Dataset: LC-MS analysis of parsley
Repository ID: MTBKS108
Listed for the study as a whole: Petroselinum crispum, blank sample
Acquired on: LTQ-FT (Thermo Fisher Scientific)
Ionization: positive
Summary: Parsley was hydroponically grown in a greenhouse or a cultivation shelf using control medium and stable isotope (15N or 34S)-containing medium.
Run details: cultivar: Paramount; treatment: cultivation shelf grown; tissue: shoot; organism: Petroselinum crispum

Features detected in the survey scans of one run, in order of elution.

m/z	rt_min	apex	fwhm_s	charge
501.2333	43.47	5.2e4	14	1
730.2559	43.47	4.2e4	20	-
614.2799	43.50	5.7e4	30	-
605.1717	43.50	4.4e4	20	1
371.2065	43.53	1.4e5	12	1
713.2298	43.53	1.0e5	20	1
339.1075	43.53	5.3e4	16	-
499.1812	43.56	8.7e4	16	1
547.2026	43.56	5.5e4	15	1
385.1495	43.59	5.3e4	14	-
363.1651	43.59	4.0e4	14	-
701.1948	43.62	7.9e4	15	1
614.2986	43.62	6.6e4	9	-
552.8703	43.62	5.9e4	13	-
691.0847	43.62	5.7e4	5	-
503.1915	43.62	5.5e4	17	1
502.6092	43.62	3.9e4	11	-
734.2652	43.68	7.1e4	15	1
691.0441	43.68	5.9e4	10	-
396.1947	43.68	4.2e4	37	-
722.2563	43.72	1.2e5	13	1
1064.3276	43.72	9.5e4	12	1
764.2405	43.72	4.5e4	13	-
552.8501	43.75	7.0e4	15	-
691.0582	43.75	6.0e4	12	-
539.3428	43.81	4.1e4	41	1
516.2013	43.84	8.4e4	26	1
456.1800	43.84	4.2e4	13	-
423.1287	43.87	6.2e4	15	1
614.2872	43.87	5.7e4	33	-
552.8607	43.87	5.1e4	29	-
611.2339	43.87	4.7e4	33	1
513.2544	43.97	4.2e4	17	1
696.3861	44.00	6.1e4	10	2
697.1614	44.00	4.1e4	21	1
699.2653	44.03	8.3e4	29	1
711.2881	44.07	7.5e4	21	1
571.2601	44.07	6.8e4	14	1
776.2404	44.07	6.6e4	14	1
429.1392	44.07	4.4e4	20	-
515.1245	44.07	4.0e4	18	-
715.1494	44.07	3.7e4	20	1
497.1138	44.10	1.1e5	20	1
436.2178	44.10	9.3e4	24	1
659.1820	44.10	8.7e4	20	1
474.1906	44.10	5.3e4	14	1
401.1807	44.17	7.4e4	20	1
478.1557	44.20	6.0e4	20	1
738.2070	44.23	6.9e4	18	1
635.2717	44.23	4.3e4	35	1
552.8746	44.26	5.4e4	31	-
377.1443	44.26	3.9e4	18	-
506.2236	44.30	5.2e4	16	1
363.1650	44.30	4.0e4	16	1
817.2195	44.33	1.3e5	16	1
389.1807	44.36	5.5e4	16	1
502.6132	44.36	3.7e4	33	-
614.2896	44.40	6.1e4	15	-
691.0721	44.40	6.1e4	30	-
550.3227	44.43	6.5e4	15	1
552.8789	44.46	5.1e4	11	-
543.2207	44.46	4.6e4	13	1
699.3804	44.49	5.4e4	46	-
691.0888	44.49	5.0e4	35	-
475.2176	44.49	4.2e4	15	1
776.2402	44.52	8.3e4	13	1
683.2927	44.52	3.9e4	13	1
511.1449	44.55	1.4e5	17	1
771.4014	44.59	4.3e4	13	-
271.0599	44.62	5.8e4	10	1
685.4011	44.62	5.6e4	17	-
414.2334	44.65	9.4e4	13	1
810.4336	44.65	4.9e4	9	1
781.2489	44.71	1.4e5	17	1
409.1494	44.71	8.8e4	13	1
567.1712	44.71	7.3e4	13	1
614.2948	44.71	6.4e4	8	-
552.8669	44.71	5.8e4	58	-
701.3958	44.71	4.2e4	15	1
695.2929	44.74	7.1e4	25	1
826.3348	44.74	4.8e4	9	1
853.3153	44.77	9.4e4	15	1
450.1972	44.80	4.6e4	23	-
862.2988	44.84	5.7e4	13	1
415.1601	44.84	5.0e4	17	-
508.0541	44.84	4.0e4	17	-
863.1666	44.84	3.7e4	11	-
847.1921	44.84	3.7e4	13	1
681.2242	44.87	1.2e5	11	1
249.0606	44.87	9.2e4	25	-
377.0869	44.87	7.1e4	19	-
458.1659	44.87	5.8e4	28	-
451.0638	44.87	5.7e4	13	-
479.1032	44.87	5.3e4	17	-
434.1739	44.87	4.9e4	21	-
1257.3750	44.87	3.7e4	10	1
825.1751	44.90	6.7e4	14	1
1237.3122	44.90	5.7e4	10	1
907.2093	44.90	4.8e4	23	1
395.0973	44.90	4.4e4	15	-
290.0871	44.90	4.4e4	15	-
231.0501	44.90	4.0e4	19	-
308.1052	44.93	1.2e5	8	1
691.0570	44.93	1.0e5	10	-
1295.3530	44.93	8.4e4	19	1
789.7762	44.93	6.8e4	12	-
846.0730	44.93	5.2e4	62	-
921.2084	44.93	4.5e4	23	1
1315.4162	44.93	4.2e4	17	1
921.3978	44.93	4.1e4	18	-
517.3446	44.93	3.9e4	57	-
537.1451	44.93	3.9e4	10	-
614.2705	44.96	1.3e5	21	-
552.8457	44.96	1.2e5	15	-
635.2553	44.96	1.2e5	17	1
502.5888	44.96	8.3e4	8	-
739.2664	44.96	8.3e4	12	1
573.1667	44.96	7.9e4	21	-
612.6464	44.96	7.4e4	60	-
937.1694	44.96	5.9e4	23	1
841.1250	44.96	5.5e4	43	-
394.8929	44.96	5.4e4	13	-
413.1009	44.96	5.3e4	23	1
936.1619	44.96	5.2e4	23	-
460.7070	44.96	4.7e4	8	-
518.8377	44.96	4.6e4	57	2
724.2295	44.96	4.3e4	14	-
368.5678	44.96	4.3e4	10	-
425.2692	44.96	4.1e4	10	-
845.0787	44.96	4.1e4	53	-
671.9626	44.96	3.7e4	61	-
509.1061	45.00	1.2e5	22	1
691.0426	45.00	1.1e5	19	-
1353.3952	45.00	1.0e5	17	1
959.6764	45.00	9.2e4	59	-
560.3211	45.00	7.9e4	61	-
789.7579	45.00	7.0e4	10	-
560.7580	45.00	4.7e4	62	-
614.2486	45.00	4.5e4	19	-
615.7940	45.00	4.2e4	64	-
481.7788	45.00	4.0e4	61	-
517.9658	45.00	4.0e4	59	-
520.3393	45.00	4.0e4	61	2
1370.4222	45.00	3.8e4	19	-
552.8371	45.03	1.3e5	8	-
561.1957	45.03	1.0e5	60	-
967.4223	45.03	9.2e4	61	-
502.5803	45.03	8.5e4	12	-
995.2113	45.03	7.6e4	21	1
748.6432	45.03	7.4e4	61	-
271.0813	45.03	7.3e4	15	-
1411.4376	45.03	7.3e4	15	1
965.2527	45.03	6.2e4	19	1
1105.6423	45.03	6.1e4	18	-
677.0236	45.03	5.9e4	61	-
518.4636	45.03	5.5e4	53	2
1189.3473	45.03	5.4e4	17	1
394.8871	45.03	5.1e4	16	-
520.4649	45.03	4.9e4	64	2
595.1872	45.03	4.6e4	17	-
614.2797	45.06	1.2e5	25	-
631.2083	45.06	1.1e5	17	1
552.8577	45.06	1.1e5	19	-
777.2157	45.06	5.6e4	17	-
963.2765	45.06	5.3e4	17	-
979.2489	45.06	5.2e4	19	1
1137.2964	45.10	9.8e4	15	1
1120.6098	45.10	8.6e4	57	-
1124.1133	45.10	7.4e4	57	-
473.1568	45.10	7.0e4	25	1
674.4836	45.10	5.5e4	59	-
1105.6808	45.10	5.3e4	15	-
902.2844	45.10	4.8e4	23	-
1247.3906	45.10	4.0e4	15	1
905.2346	45.10	3.9e4	25	-
614.2915	45.13	1.2e5	22	-
409.1495	45.13	9.8e4	15	-
843.0972	45.13	9.8e4	62	-
493.1320	45.13	9.4e4	22	-
1127.6385	45.13	7.6e4	57	-
994.2051	45.13	7.2e4	19	-
1122.3590	45.13	6.8e4	57	-
502.6048	45.13	6.8e4	23	-
667.1287	45.13	5.9e4	15	1
879.2927	45.13	5.9e4	11	1
1125.8731	45.13	5.8e4	41	-
483.0733	45.13	4.5e4	62	-
1343.8778	45.13	4.4e4	17	-
394.9082	45.13	4.4e4	16	-
482.1017	45.13	4.3e4	61	-
1348.9180	45.13	4.1e4	17	-
552.8656	45.15	1.1e5	16	-
691.0785	45.15	1.0e5	16	-
789.8064	45.15	6.1e4	15	-
1135.4262	45.18	5.7e4	15	-
1231.3027	45.21	8.4e4	7	-
415.1601	45.28	6.7e4	18	1
997.3210	45.28	6.4e4	9	1
502.5961	45.28	6.3e4	41	-
1171.3549	45.28	5.0e4	9	-
